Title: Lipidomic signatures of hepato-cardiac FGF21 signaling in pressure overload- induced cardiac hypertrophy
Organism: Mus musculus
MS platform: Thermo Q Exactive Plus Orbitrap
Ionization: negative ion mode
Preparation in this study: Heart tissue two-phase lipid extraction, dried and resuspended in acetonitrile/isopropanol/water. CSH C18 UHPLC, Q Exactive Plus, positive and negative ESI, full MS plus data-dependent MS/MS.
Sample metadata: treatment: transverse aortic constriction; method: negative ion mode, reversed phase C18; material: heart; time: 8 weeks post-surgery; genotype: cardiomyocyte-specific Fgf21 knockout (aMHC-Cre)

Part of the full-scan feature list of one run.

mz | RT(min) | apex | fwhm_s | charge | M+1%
796.5544 | 7.97 | 6.0e4 | 8 | - | -
230.9875 | 7.97 | 5.8e4 | 4 | - | -
814.5977 | 7.98 | 2.7e5 | 11 | 1 | 52
927.4907 | 7.98 | 1.4e5 | 10 | 1 | 65
719.5432 | 7.98 | 1.0e5 | 13 | - | -
381.0194 | 7.98 | 5.8e4 | 14 | - | -
836.5813 | 8.00 | 1.8e5 | 12 | 1 | 61
892.5382 | 8.00 | 1.3e5 | 10 | - | -
341.0042 | 8.00 | 8.2e4 | 23 | - | -
846.5481 | 8.00 | 7.8e4 | 9 | - | -
859.5879 | 8.01 | 3.7e5 | 28 | 1 | 60
863.5656 | 8.01 | 9.1e4 | 17 | - | -
451.0027 | 8.01 | 6.6e4 | 5 | - | -
284.9971 | 8.01 | 6.5e4 | 23 | - | -
843.5931 | 8.02 | 1.5e5 | 27 | - | -
218.9879 | 8.02 | 1.1e5 | 23 | - | -
161.8882 | 8.02 | 9.7e4 | 22 | - | -
730.6190 | 8.02 | 9.1e4 | 33 | - | -
273.0166 | 8.02 | 7.5e4 | 35 | - | -
154.9729 | 8.02 | 5.9e4 | 23 | - | -
839.6189 | 8.03 | 1.1e5 | 15 | 1 | 63
763.6041 | 8.03 | 1.0e5 | 21 | - | -
193.9257 | 8.03 | 8.0e4 | 32 | - | -
341.8576 | 8.03 | 7.5e4 | 18 | - | -
188.9970 | 8.03 | 7.4e4 | 18 | - | -
269.0023 | 8.03 | 6.5e4 | 33 | - | -
160.8849 | 8.05 | 1.8e5 | 67 | - | -
186.9977 | 8.05 | 1.0e5 | 61 | - | -
235.1447 | 8.05 | 8.0e4 | 29 | - | -
200.8579 | 8.05 | 6.6e4 | 13 | - | -
223.0192 | 8.05 | 6.1e4 | 19 | - | -
319.0023 | 8.05 | 5.8e4 | 27 | - | -
939.4692 | 8.05 | 5.7e4 | 7 | - | -
342.8554 | 8.06 | 1.0e5 | 16 | - | -
419.0330 | 8.06 | 9.1e4 | 16 | - | -
433.0117 | 8.06 | 7.4e4 | 27 | - | -
459.0279 | 8.06 | 6.7e4 | 11 | - | -
453.0183 | 8.06 | 6.1e4 | 18 | - | -
923.4745 | 8.06 | 5.9e4 | 12 | - | -
792.5463 | 8.07 | 2.8e5 | 10 | 1 | 24
890.4647 | 8.07 | 5.8e4 | 10 | - | -
399.0102 | 8.09 | 6.9e4 | 7 | - | -
368.9996 | 8.09 | 6.8e4 | 20 | - | -
850.5609 | 8.10 | 1.5e5 | 21 | - | -
221.1288 | 8.10 | 1.2e5 | 32 | - | -
742.6323 | 8.10 | 8.5e4 | 30 | - | -
838.5607 | 8.11 | 2.3e5 | 13 | 1 | 57
241.0100 | 8.11 | 9.9e4 | 31 | - | -
844.5958 | 8.11 | 9.3e4 | 28 | - | -
333.0182 | 8.11 | 8.0e4 | 19 | - | -
423.0080 | 8.11 | 7.9e4 | 19 | - | -
437.0233 | 8.11 | 7.9e4 | 27 | - | -
429.0368 | 8.11 | 7.6e4 | 23 | - | -
264.9906 | 8.11 | 7.2e4 | 28 | - | -
539.0343 | 8.11 | 7.0e4 | 14 | - | -
204.9885 | 8.11 | 7.0e4 | 39 | - | -
563.0333 | 8.11 | 6.4e4 | 11 | - | -
581.0436 | 8.11 | 6.4e4 | 10 | - | -
633.0371 | 8.11 | 6.0e4 | 27 | - | -
335.0138 | 8.11 | 5.9e4 | 24 | - | -
597.0555 | 8.11 | 5.9e4 | 25 | - | -
493.0495 | 8.11 | 5.8e4 | 10 | - | -
593.0435 | 8.13 | 6.9e4 | 29 | - | -
531.0265 | 8.13 | 6.3e4 | 18 | - | -
413.0059 | 8.13 | 5.9e4 | 19 | - | -
164.8878 | 8.14 | 1.4e5 | 25 | - | -
851.5639 | 8.14 | 1.1e5 | 13 | - | -
305.0230 | 8.14 | 7.3e4 | 53 | - | -
281.0054 | 8.14 | 6.0e4 | 32 | - | -
435.0081 | 8.14 | 5.8e4 | 6 | - | -
798.4397 | 8.15 | 1.5e5 | 7 | 1 | 59
847.4417 | 8.15 | 1.3e5 | 8 | 1 | 64
746.5625 | 8.15 | 8.5e4 | 6 | - | -
814.4336 | 8.15 | 8.0e4 | 8 | - | -
866.5924 | 8.15 | 7.9e4 | 12 | 1 | 69
846.4441 | 8.15 | 6.9e4 | 6 | - | -
876.3932 | 8.15 | 6.3e4 | 4 | - | -
164.8942 | 8.17 | 3.7e5 | 14 | - | -
953.5061 | 8.17 | 3.2e5 | 14 | 1 | 56
1458.0904 | 8.17 | 1.3e5 | 9 | 1 | 96
405.0171 | 8.17 | 9.3e4 | 19 | - | -
369.0360 | 8.17 | 7.7e4 | 24 | - | -
281.2486 | 8.17 | 7.6e4 | 12 | - | -
415.0215 | 8.17 | 7.6e4 | 75 | - | -
367.0205 | 8.17 | 6.4e4 | 9 | - | -
182.9864 | 8.17 | 6.3e4 | 19 | - | -
657.0561 | 8.17 | 6.3e4 | 22 | - | -
515.0147 | 8.17 | 6.2e4 | 18 | - | -
274.9957 | 8.17 | 6.0e4 | 23 | - | -
483.0454 | 8.17 | 6.0e4 | 30 | - | -
741.5927 | 8.17 | 5.9e4 | 6 | - | -
821.5666 | 8.18 | 3.2e5 | 14 | 1 | 46
163.8864 | 8.18 | 1.9e5 | 59 | - | -
872.5641 | 8.18 | 1.5e5 | 13 | 1 | 57
842.5926 | 8.18 | 1.0e5 | 10 | - | -
796.5453 | 8.18 | 8.9e4 | 9 | - | -
255.2328 | 8.18 | 7.8e4 | 24 | - | -
214.9929 | 8.18 | 7.8e4 | 38 | - | -
371.0150 | 8.18 | 7.7e4 | 54 | - | -
230.9877 | 8.18 | 7.5e4 | 11 | - | -
537.0174 | 8.18 | 6.3e4 | 11 | - | -
295.0012 | 8.18 | 6.0e4 | 5 | - | -
573.0367 | 8.18 | 5.8e4 | 18 | - | -
547.0580 | 8.18 | 5.8e4 | 4 | - | -
918.5541 | 8.19 | 3.0e5 | 13 | 1 | 67
818.5707 | 8.19 | 2.8e5 | 10 | 1 | 53
383.0153 | 8.19 | 8.6e4 | 49 | - | -
255.0259 | 8.19 | 7.3e4 | 32 | - | -
401.0424 | 8.19 | 6.4e4 | 11 | - | -
417.0175 | 8.19 | 6.2e4 | 24 | - | -
236.9298 | 8.21 | 1.5e5 | 52 | - | -
162.8871 | 8.21 | 9.1e4 | 27 | - | -
862.5604 | 8.21 | 7.2e4 | 12 | - | -
955.5088 | 8.21 | 6.6e4 | 13 | - | -
827.6286 | 8.22 | 1.4e5 | 10 | - | -
298.1563 | 8.22 | 9.1e4 | 35 | - | -
497.0244 | 8.22 | 6.7e4 | 64 | - | -
952.5072 | 8.23 | 1.9e5 | 14 | - | -
909.4584 | 8.23 | 1.0e5 | 7 | - | -
479.0337 | 8.23 | 7.3e4 | 34 | - | -
154.9912 | 8.23 | 6.9e4 | 30 | - | -
248.9989 | 8.23 | 5.9e4 | 7 | - | -
575.0528 | 8.24 | 7.7e4 | 29 | - | -
188.9970 | 8.24 | 7.6e4 | 13 | - | -
156.0653 | 8.24 | 7.0e4 | 24 | - | -
876.4499 | 8.24 | 6.3e4 | 6 | - | -
230.9881 | 8.24 | 6.2e4 | 7 | - | -
311.1635 | 8.25 | 9.0e4 | 63 | - | -
265.0104 | 8.25 | 6.6e4 | 34 | - | -
212.9972 | 8.25 | 6.3e4 | 17 | - | -
601.0304 | 8.25 | 6.0e4 | 30 | - | -
373.0108 | 8.26 | 9.6e4 | 28 | - | -
828.6322 | 8.26 | 7.0e4 | 10 | - | -
557.0249 | 8.26 | 6.3e4 | 25 | - | -
625.0495 | 8.26 | 6.1e4 | 28 | - | -
599.5008 | 8.27 | 2.4e5 | 7 | 1 | 32
808.5502 | 8.27 | 1.5e5 | 11 | - | -
860.4548 | 8.27 | 1.5e5 | 9 | 1 | 51
431.0162 | 8.27 | 7.2e4 | 9 | - | -
220.9836 | 8.27 | 7.0e4 | 21 | - | -
321.0179 | 8.27 | 6.7e4 | 22 | - | -
159.0551 | 8.27 | 6.6e4 | 27 | - | -
399.0266 | 8.27 | 6.2e4 | 29 | - | -
535.0224 | 8.27 | 6.2e4 | 5 | - | -
714.3861 | 8.27 | 5.9e4 | 3 | - | -
529.0304 | 8.29 | 7.8e4 | 50 | - | -
159.9775 | 8.29 | 7.0e4 | 25 | - | -
474.2861 | 8.29 | 6.8e4 | 17 | - | -
571.0415 | 8.29 | 6.0e4 | 9 | - | -
240.9910 | 8.29 | 5.8e4 | 6 | - | -
696.4880 | 8.30 | 8.9e4 | 7 | - | -
233.0037 | 8.30 | 8.8e4 | 71 | - | -
152.9956 | 8.30 | 8.2e4 | 7 | - | -
176.8577 | 8.30 | 7.3e4 | 5 | - | -
565.0486 | 8.30 | 7.2e4 | 32 | - | -
315.0076 | 8.30 | 6.4e4 | 27 | - | -
531.0467 | 8.30 | 6.1e4 | 17 | - | -
178.8573 | 8.31 | 2.3e5 | 4 | - | -
180.9906 | 8.31 | 6.8e4 | 6 | - | -
936.4096 | 8.31 | 6.7e4 | 6 | - | -
332.9981 | 8.31 | 6.3e4 | 15 | - | -
150.8882 | 8.31 | 6.2e4 | 24 | - | -
427.0409 | 8.31 | 6.0e4 | 20 | - | -
940.4707 | 8.33 | 2.5e5 | 23 | - | -
809.5538 | 8.33 | 8.9e4 | 12 | - | -
179.8558 | 8.33 | 7.4e4 | 5 | - | -
559.0409 | 8.33 | 7.0e4 | 11 | - | -
244.8227 | 8.33 | 6.0e4 | 6 | - | -
209.8489 | 8.34 | 1.1e5 | 9 | - | -
236.9951 | 8.34 | 7.9e4 | 11 | - | -
545.0254 | 8.34 | 7.7e4 | 21 | - | -
577.0315 | 8.34 | 6.6e4 | 34 | - | -
419.0328 | 8.34 | 6.5e4 | 5 | - | -
397.0310 | 8.34 | 6.3e4 | 22 | - | -
336.8559 | 8.34 | 6.1e4 | 5 | - | -
489.0377 | 8.34 | 6.1e4 | 7 | - | -
633.0369 | 8.34 | 5.8e4 | 4 | - | -
174.8596 | 8.36 | 2.0e5 | 21 | - | -
445.0318 | 8.36 | 7.5e4 | 8 | - | -
214.8506 | 8.36 | 7.5e4 | 6 | - | -
245.0040 | 8.36 | 6.6e4 | 32 | - | -
766.5398 | 8.37 | 2.5e5 | 12 | 1 | 61
178.8574 | 8.37 | 2.1e5 | 8 | - | -
1003.5219 | 8.37 | 1.2e5 | 7 | 1 | 87
349.0131 | 8.37 | 9.4e4 | 19 | - | -
180.8546 | 8.37 | 7.5e4 | 9 | - | -
941.4723 | 8.37 | 6.8e4 | 8 | - | -
735.0476 | 8.37 | 6.7e4 | 8 | - | -
627.0288 | 8.37 | 6.5e4 | 17 | - | -
687.0656 | 8.37 | 6.3e4 | 5 | - | -
726.5354 | 8.38 | 1.7e5 | 15 | - | -
824.4533 | 8.38 | 1.2e5 | 6 | - | -
913.5822 | 8.38 | 1.1e5 | 3 | - | -
968.5691 | 8.39 | 1.2e5 | 8 | - | -
309.1743 | 8.39 | 7.9e4 | 14 | - | -
389.0064 | 8.39 | 7.6e4 | 20 | - | -
299.0160 | 8.40 | 9.2e4 | 5 | - | -
845.5680 | 8.40 | 9.0e4 | 6 | - | -
463.0226 | 8.40 | 8.9e4 | 12 | - | -
218.9877 | 8.40 | 8.8e4 | 5 | - | -
